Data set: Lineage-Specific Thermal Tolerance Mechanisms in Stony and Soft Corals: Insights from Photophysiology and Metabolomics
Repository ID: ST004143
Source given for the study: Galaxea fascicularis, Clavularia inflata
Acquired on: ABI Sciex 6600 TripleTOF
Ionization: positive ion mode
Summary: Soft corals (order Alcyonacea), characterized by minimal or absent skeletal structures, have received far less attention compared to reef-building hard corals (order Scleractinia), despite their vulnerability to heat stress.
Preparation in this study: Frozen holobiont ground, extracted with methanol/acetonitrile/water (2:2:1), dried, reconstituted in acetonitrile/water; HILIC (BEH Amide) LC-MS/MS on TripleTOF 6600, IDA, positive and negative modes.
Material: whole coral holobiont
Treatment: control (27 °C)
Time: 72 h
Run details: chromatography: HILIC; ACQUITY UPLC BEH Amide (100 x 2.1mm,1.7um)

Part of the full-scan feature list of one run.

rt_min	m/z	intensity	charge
3.56	252.218	1.8e6	-
3.56	220.012	1.1e6	-
3.56	445.800	1.0e6	2
3.56	377.269	1.0e6	-
3.58	116.107	3.1e6	-
3.58	464.334	1.1e6	-
3.59	142.098	3.3e6	-
3.59	471.416	2.3e6	-
3.59	360.274	1.6e6	-
3.59	101.107	1.0e6	-
3.60	180.150	7.6e6	1
3.60	160.108	7.2e6	-
3.60	469.400	1.3e6	-
3.60	279.229	1.2e6	-
3.61	457.400	8.2e6	1
3.61	84.081	4.4e6	-
3.62	241.119	1.3e6	-
3.62	402.235	1.2e6	-
3.62	434.276	1.2e6	-
3.62	275.142	1.0e6	-
3.63	594.364	2.2e6	-
3.63	697.340	1.6e6	-
3.63	174.077	1.3e6	-
3.63	272.106	1.1e6	-
3.63	135.015	1.1e6	-
3.65	425.374	8.9e6	1
3.65	258.145	7.3e6	1
3.65	525.375	4.2e6	1
3.65	465.367	3.6e6	-
3.65	407.363	2.2e6	-
3.65	160.097	1.9e6	-
3.65	541.353	1.1e6	-
3.66	351.287	7.3e6	1
3.66	552.366	5.5e6	1
3.66	199.071	2.5e6	-
3.66	304.132	1.4e6	-
3.66	183.076	1.1e6	-
3.67	453.209	7.6e6	1
3.67	441.369	3.6e6	1
3.67	180.102	1.5e6	-
